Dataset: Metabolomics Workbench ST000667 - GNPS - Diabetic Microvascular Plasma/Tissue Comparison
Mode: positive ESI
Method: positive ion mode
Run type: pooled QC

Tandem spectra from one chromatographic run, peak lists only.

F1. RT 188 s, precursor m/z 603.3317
603.330:100 545.279:8 490.057:8 478.053:4 435.166:24 59.064:13

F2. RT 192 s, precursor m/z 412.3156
395.395:19 395.346:11 395.262:6 377.343:9 352.313:32 351.301:7 330.241:14 324.319:10 275.260:65 218.021:97 217.019:100 150.030:7 107.071:9 89.062:9

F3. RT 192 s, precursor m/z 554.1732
554.175:21 537.149:8 519.137:6 429.089:5 371.101:100 355.071:78 299.065:5 297.084:7 285.009:5 281.053:27 266.999:16 225.045:5 223.065:31 207.032:7

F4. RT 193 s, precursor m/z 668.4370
651.343:8 633.227:12 626.528:13 608.502:100 607.509:11 607.483:17 383.244:15 342.240:23 341.238:29 327.218:25 324.231:64 323.226:74 310.216:17 309.211:23

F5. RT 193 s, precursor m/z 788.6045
771.589:19 728.547:76 728.448:16 686.542:11 668.514:100 667.512:19 636.489:10 603.546:9 504.207:8 444.272:78 443.267:59 328.224:18 327.220:10 309.209:18

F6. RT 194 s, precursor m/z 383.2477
383.252:25 359.243:4 341.235:41 323.225:100

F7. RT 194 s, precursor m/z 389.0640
371.056:19 329.240:4 311.000:4 195.036:100 134.977:6 116.969:28

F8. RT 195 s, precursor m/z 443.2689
443.264:39 401.248:6 383.249:29 359.243:4 341.237:56 327.215:12 324.234:2 323.227:100 309.209:44 279.090:3

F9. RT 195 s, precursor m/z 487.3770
445.334:26 427.319:53 427.291:100 403.291:32 385.285:47 367.309:24 367.273:34 361.277:15 349.258:25 343.271:17 325.260:62 307.247:91 293.238:20 175.044:14

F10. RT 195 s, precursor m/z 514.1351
514.136:38 497.100:8 479.107:19 465.048:11 421.048:20 419.061:29 403.037:100 387.012:16 359.034:32 342.997:22 341.022:38 324.997:11 197.080:17 135.062:52

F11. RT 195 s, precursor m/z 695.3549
695.356:100 580.542:2 486.796:4 429.051:2 411.050:14 369.317:2 367.311:2 351.306:74 350.296:8 217.017:11 59.070:2 59.062:9

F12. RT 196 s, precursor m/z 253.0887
253.089:12 195.036:100 152.989:3 134.979:7 116.969:69 114.954:2 59.063:41

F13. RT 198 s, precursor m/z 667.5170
667.513:100 626.134:2 626.105:7 625.508:4 607.494:42 607.456:4 473.260:4 415.270:3 383.247:9 359.259:2 341.234:24 327.220:5 323.225:50 309.210:19

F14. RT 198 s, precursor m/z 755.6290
755.631:100 695.532:2 695.508:47 695.289:10 669.439:4 667.520:4 659.295:6 411.244:24 411.055:48 367.291:8 329.248:14 219.172:2 217.017:24 59.064:8

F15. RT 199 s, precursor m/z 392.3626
392.363:58 351.308:53 271.941:9 250.197:5 234.204:25 204.199:14 150.029:2 149.025:23 59.064:100 57.081:2

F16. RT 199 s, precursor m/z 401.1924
401.192:100 343.190:5 341.240:5 323.228:12 289.067:11 281.043:5 149.023:2 59.065:2

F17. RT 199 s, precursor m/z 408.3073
408.307:51 362.308:26 294.169:7 266.173:24 250.178:100 248.162:7 221.176:74 220.168:11 206.152:11 192.138:9 178.122:13 164.104:6 94.027:7 81.021:13

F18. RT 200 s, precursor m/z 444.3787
444.380:100 384.244:6 360.265:2 342.240:3 341.241:2 324.229:20 323.228:2 250.179:2 59.063:75

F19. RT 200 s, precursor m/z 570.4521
570.448:100 463.029:3 459.016:22 424.282:6 408.307:15 406.239:6 371.241:8 371.225:25 250.182:5 195.043:4 177.113:4 164.116:7 133.087:8 89.061:12

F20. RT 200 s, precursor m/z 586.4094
586.406:62 569.380:100 569.343:13 551.018:8 526.231:8 526.191:15 491.036:16 475.009:19 474.995:18 463.002:14 355.059:8 234.207:8 201.049:14 119.087:27

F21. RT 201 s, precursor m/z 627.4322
627.439:91 567.223:7 523.237:18 523.183:17 523.166:7 521.208:3 507.220:9 505.174:4 433.287:100 416.257:6 416.058:8 239.000:16 223.085:4 59.063:5

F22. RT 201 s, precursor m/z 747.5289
747.531:100 739.024:7 625.203:2 553.411:5 553.246:41 219.177:3 177.109:4 133.083:9

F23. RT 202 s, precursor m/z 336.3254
336.324:100 319.324:8 319.298:40 301.285:38 263.268:8 233.966:10 196.045:7 175.144:6 161.132:6 147.119:7 121.103:7 119.096:7 95.086:8 69.071:8

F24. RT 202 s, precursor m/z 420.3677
420.365:100 403.257:7 403.230:15 385.350:22 385.322:22 325.047:20 313.277:26 285.239:12 275.235:18 268.979:12 177.113:10 171.145:33 117.090:16 89.063:14

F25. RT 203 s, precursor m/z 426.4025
426.404:100 409.369:18 409.341:9 408.356:27 391.355:15 99.045:3 59.063:45

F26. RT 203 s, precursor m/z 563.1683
563.169:100 533.149:15 503.198:3 371.047:13 237.081:2 195.033:4 193.021:2 117.008:12

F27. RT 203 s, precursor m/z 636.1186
636.117:24 619.083:8 601.082:100 587.008:4 541.048:21 541.034:22 525.020:70 524.995:18 463.003:53 446.959:47 441.978:23 402.970:24 384.946:25 135.065:5

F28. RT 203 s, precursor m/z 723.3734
723.378:100 721.079:9 663.186:17 663.090:8 661.198:4 603.175:6 583.209:6 559.157:2 335.238:7 217.012:5 128.956:1 59.064:6

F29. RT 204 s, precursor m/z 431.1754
375.111:7 373.187:5 343.015:16 326.986:7 326.962:5 237.082:100 225.014:8 195.038:68 179.050:10 177.017:7 161.035:26 152.991:6 147.116:6 116.969:19

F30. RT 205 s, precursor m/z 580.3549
580.356:46 562.391:4 545.176:5 536.138:5 520.258:5 355.077:23 344.979:4 247.113:5 195.035:100 189.128:3 184.076:10 184.068:5 152.990:3 116.970:7

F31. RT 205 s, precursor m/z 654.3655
637.321:100 581.273:10 525.197:3 353.188:4

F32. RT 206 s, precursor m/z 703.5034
703.502:100 694.985:9 679.344:8 662.296:26 661.322:26 643.329:20 643.157:3 637.321:30 581.276:4 540.146:3 540.123:3 177.114:4 133.087:5 89.062:3

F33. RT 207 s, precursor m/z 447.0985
429.084:7 389.057:26 361.011:8 341.014:4 280.959:21 253.089:87 225.043:9 223.061:31 207.027:15 195.035:100 116.967:11 59.063:22

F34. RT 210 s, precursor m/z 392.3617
392.364:60 375.265:3 331.965:7 289.953:13 271.943:23 261.152:5 256.265:5 167.037:7 163.079:8 150.026:15 149.024:41 98.976:3 71.088:6 59.063:100

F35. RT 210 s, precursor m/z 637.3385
628.958:21 602.080:41 581.296:36 581.265:54 544.029:31 542.049:39 526.025:100 525.027:31 465.994:22 465.970:20 464.001:35 393.084:38 385.949:51 353.189:52

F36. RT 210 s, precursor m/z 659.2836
659.289:100 657.172:3

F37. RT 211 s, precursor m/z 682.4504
682.450:100 665.364:17 665.337:19 665.314:5 581.322:4 531.284:17 441.185:4 413.200:4 397.206:7 307.135:2 237.161:4 133.066:3 119.089:8 59.064:8

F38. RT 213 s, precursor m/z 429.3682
429.365:100 383.333:8 371.064:15 341.015:14 324.979:19 59.064:87

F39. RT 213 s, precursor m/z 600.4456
600.450:100 541.343:5 541.320:5 532.272:7 474.993:6 415.252:5 415.232:3 400.995:4 195.038:3 177.118:3 177.091:46 147.067:7 133.081:8 133.065:7

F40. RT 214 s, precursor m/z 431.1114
431.107:6 415.066:6 415.038:81 370.928:15 368.875:7 344.993:7 326.964:89 280.941:14 262.985:6 237.083:100 195.036:76 134.982:9 116.968:21 73.049:8

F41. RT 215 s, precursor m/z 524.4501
524.449:100 507.422:89 507.268:8 489.393:10 489.048:9 400.986:20 373.191:12 357.344:5 339.288:19 339.103:9 283.176:13 184.070:6 133.088:6 89.061:13

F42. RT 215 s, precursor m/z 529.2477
529.255:14 434.066:30 433.058:7 418.035:100 417.160:7 417.040:25 364.962:6 355.070:15 346.977:6 335.123:7 329.968:30 328.961:19 327.957:13 113.097:13

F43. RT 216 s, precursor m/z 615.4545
615.452:100 606.948:26 598.118:29 580.109:31 564.075:11 555.235:14 533.084:12 506.084:14 421.245:10 416.044:10 356.066:13 355.066:13 342.014:10 133.086:13

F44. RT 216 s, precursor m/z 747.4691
747.464:78 730.462:16 730.442:20 730.362:5 674.381:44 618.315:100 562.254:49 553.265:22 553.241:35 544.242:8 506.195:47 438.205:11 294.111:6 217.023:8

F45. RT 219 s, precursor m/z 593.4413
593.439:100 591.361:7 584.931:37 576.406:4 576.350:27 558.201:9 533.242:8 399.257:8 355.078:6 195.036:9 184.071:13 177.115:4 133.086:11 89.061:5

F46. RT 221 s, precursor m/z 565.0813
529.173:5 520.887:3 398.952:5 371.100:2 371.053:100 338.926:2 329.003:22 286.958:2 195.034:41 159.026:3 116.971:3

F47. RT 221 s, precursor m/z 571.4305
571.430:100 562.911:37 554.130:7 403.002:6 372.227:7 344.879:4 341.344:9 259.069:4 223.155:4 221.142:4 195.035:9 177.113:10 133.087:12 89.062:4

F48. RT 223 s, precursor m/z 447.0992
429.086:32 389.063:8 371.070:31 360.987:5 342.972:4 340.998:3 315.096:7 254.988:15 253.089:46 195.056:6 195.035:100 134.985:5 116.968:25 59.064:16

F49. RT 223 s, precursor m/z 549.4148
549.416:100 540.901:40 532.275:97 532.156:55 516.124:38 356.068:36 355.073:11 309.189:9 237.079:9 195.037:13 177.115:16 128.955:11 119.087:9 89.063:12

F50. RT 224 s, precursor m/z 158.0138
140.003:11 126.970:17 98.982:100 80.977:16 56.977:8 56.965:3 54.989:3

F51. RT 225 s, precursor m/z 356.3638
339.362:3 339.341:3 339.240:7 298.314:16 296.287:3 296.194:4 253.153:8 253.137:6 249.187:10 197.148:3 161.106:4 149.025:8 74.047:3 59.063:100

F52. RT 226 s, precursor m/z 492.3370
492.330:34 475.296:95 475.130:16 429.107:12 429.088:44 419.238:59 363.172:100 341.022:36 307.112:45 251.047:34 223.060:7 195.034:26 116.966:15

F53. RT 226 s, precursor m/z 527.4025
527.398:77 518.896:26 510.100:16 492.121:8 467.014:10 432.066:45 416.037:100 415.027:20 345.976:8 342.015:8 327.965:33 326.969:38 224.066:8 135.067:16

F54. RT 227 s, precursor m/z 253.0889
253.091:8 195.038:100 152.990:4 134.979:5 116.969:75 114.953:3 88.937:3 59.064:42

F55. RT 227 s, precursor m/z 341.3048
341.303:100 283.064:8 280.966:8 259.062:7 247.053:9 239.038:12 229.042:14 228.092:9 220.942:7 167.079:6 165.073:8 152.063:17 136.927:5 59.064:10

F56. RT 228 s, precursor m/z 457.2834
457.284:91 401.223:100 396.992:18 355.249:8 345.163:24 341.236:23 337.232:15 333.004:19 325.072:8 323.225:20 314.986:20 289.107:9 274.974:18 246.101:25

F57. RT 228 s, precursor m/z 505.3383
496.880:55 496.866:18 489.060:73 444.947:35 421.448:17 400.981:50 338.226:46 326.959:30 298.955:14 195.033:23 133.091:14 133.067:29 59.064:100

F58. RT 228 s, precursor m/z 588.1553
588.157:20 571.126:19 553.120:29 493.081:31 481.082:15 477.051:100 465.049:13 433.048:6 415.036:74 403.038:16 388.979:14 344.976:14 326.967:68 135.063:37

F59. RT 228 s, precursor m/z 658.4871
658.486:100 623.163:1 596.283:1 459.284:5 459.254:4 221.114:1 195.039:1 177.092:35 133.066:5

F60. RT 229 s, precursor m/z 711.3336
711.338:70 676.096:6 616.055:38 600.061:11 600.035:62 599.037:16 538.016:100 537.965:10 537.027:8 526.027:15 197.078:27 135.059:26 75.030:6 59.063:10

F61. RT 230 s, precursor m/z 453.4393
453.435:100 436.383:34 435.419:6 418.285:11 333.137:15 281.052:9 259.066:50 217.026:4 59.064:37

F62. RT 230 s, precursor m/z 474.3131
474.318:21 457.287:100 401.226:81 362.186:7 345.158:21 289.096:17 195.038:3 59.062:3

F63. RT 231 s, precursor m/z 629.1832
629.185:100 372.096:36 371.102:3 356.087:18 356.065:14 356.057:6 341.018:6 282.046:11 59.073:3 59.065:18

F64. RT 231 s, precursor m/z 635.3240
635.332:100 579.259:26 523.209:4 523.193:7 163.110:18 59.060:1

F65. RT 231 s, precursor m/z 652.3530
652.354:3 635.324:100 635.271:4 635.093:4 579.276:8 579.254:8 557.046:4 540.994:5 532.289:4 523.190:5 479.003:10 467.128:7 429.093:3 283.111:6

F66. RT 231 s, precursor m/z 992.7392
992.741:100 975.734:6 975.693:2 975.521:19 932.462:2 930.457:7 657.323:3 657.298:10 385.270:12 358.306:6 339.290:11

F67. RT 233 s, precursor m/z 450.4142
450.414:18 433.392:37 433.157:100 390.248:10 347.315:62 341.053:88 283.066:13 281.055:37 267.036:11 266.996:11 207.032:10 151.097:10 89.062:12 59.063:22

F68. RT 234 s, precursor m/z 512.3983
512.395:100 495.427:3 495.374:12 421.374:4 384.959:3 379.354:6 327.191:53 177.091:97 133.081:5 133.064:16 89.059:3

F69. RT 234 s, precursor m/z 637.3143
637.311:100 581.243:18 574.993:2 574.912:3 525.176:11 514.946:2 472.896:1 469.105:1 432.082:1 426.874:1 337.013:2 320.966:1 59.073:1 59.064:4

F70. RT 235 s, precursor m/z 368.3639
351.324:81 333.284:32 333.197:53 310.309:30 307.974:56 265.974:42 221.079:43 149.026:56 123.125:6 113.072:18 59.063:100

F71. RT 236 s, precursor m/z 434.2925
434.294:40 392.300:18 392.282:18 374.270:100 372.252:7 297.109:6 272.127:9

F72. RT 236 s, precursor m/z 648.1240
648.118:48 631.090:18 613.086:42 598.416:3 553.051:46 537.020:79 493.024:7 475.001:100 463.001:17 458.969:7 400.983:7 197.079:6 135.062:27 73.048:9

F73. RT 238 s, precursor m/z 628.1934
628.194:36 611.167:7 593.155:10 445.121:33 429.089:21 371.102:92 355.071:100 341.019:21 297.083:11 285.010:7 281.052:22 267.000:18 223.064:34 207.033:6

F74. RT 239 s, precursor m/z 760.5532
760.561:100 743.544:2 742.548:2 725.196:1 656.123:4 634.149:8 631.317:4 547.310:4 504.072:2 484.466:3 417.039:1 341.027:1 184.074:5 177.091:17

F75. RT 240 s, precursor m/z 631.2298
448.119:41 447.117:23 432.088:24 374.100:100 373.100:88 372.102:80 371.101:36 358.069:86 357.068:84 356.071:73 355.070:34 225.061:24 224.064:21 223.065:26

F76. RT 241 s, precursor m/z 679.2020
679.209:100 69.058:5 69.046:27

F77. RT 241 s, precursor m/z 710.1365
710.135:100 650.111:65 615.067:42 599.046:41 599.014:19 537.054:14 537.019:86 536.993:13 502.060:18 462.994:9 428.049:8 197.081:14 135.067:43 100.112:12

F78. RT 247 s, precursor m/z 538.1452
538.145:30 521.125:34 503.101:7 431.070:4 415.034:8 355.062:8 326.971:8 299.061:46 297.087:19 281.051:100 265.025:5 225.044:26 223.064:84 207.034:30

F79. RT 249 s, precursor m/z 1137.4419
1137.436:40 1079.399:3 943.423:100 908.322:4 253.089:31 195.037:11 59.065:4

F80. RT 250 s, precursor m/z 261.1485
201.070:13 201.030:4 200.977:18 178.014:21 177.046:8 160.006:12 159.038:28 158.997:46 141.045:22 141.005:22 140.005:19 114.928:10 99.979:30 98.977:100

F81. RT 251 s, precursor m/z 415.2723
415.269:100 397.366:5 397.258:7 326.973:5 303.150:6 302.146:3 217.015:5 119.087:12 109.105:4 59.064:4

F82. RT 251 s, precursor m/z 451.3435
451.341:73 434.160:99 116.970:14 60.062:5 59.065:100

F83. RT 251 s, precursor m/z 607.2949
607.293:55 413.265:100 371.066:6 217.018:63 184.074:6

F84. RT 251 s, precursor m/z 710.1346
710.130:35 675.085:65 599.054:36 599.030:49 598.983:20 555.040:5 537.022:100 536.995:21 462.986:13 197.082:14 135.064:42

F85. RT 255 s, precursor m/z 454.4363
454.438:85 437.406:6 437.391:4 437.348:4 437.265:22 419.392:6 419.293:4 413.264:100 351.973:5 260.074:8 210.189:6 149.024:23 141.094:8 59.063:37

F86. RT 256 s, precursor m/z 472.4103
472.415:78 457.279:23 457.264:8 437.340:23 413.260:13 412.377:10 412.296:13 412.274:25 411.942:13 409.353:13 370.271:55 352.258:100 351.260:28 59.063:44

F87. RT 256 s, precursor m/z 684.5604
684.556:100 667.530:17 667.449:10 667.354:61 649.248:11 624.392:8 602.414:49 580.201:8 543.347:13 533.278:8 429.085:21 357.055:14 355.071:16 341.018:18

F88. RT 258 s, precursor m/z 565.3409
371.053:100 329.006:13 310.997:4 268.952:3 195.035:29 116.968:3

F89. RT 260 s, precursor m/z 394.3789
394.380:80 378.137:4 377.331:41 293.001:47 250.990:10 232.986:12 195.123:60 151.097:5 146.877:5 89.064:10 59.062:100

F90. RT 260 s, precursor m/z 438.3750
438.370:63 421.348:38 257.968:13 239.149:100 195.034:3 177.117:13 133.090:2 133.080:2 126.082:4 125.115:9 89.059:18 59.065:12

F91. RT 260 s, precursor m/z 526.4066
509.398:3 415.048:3 383.318:4 327.198:7 327.176:15 177.092:100 171.138:4 133.065:13
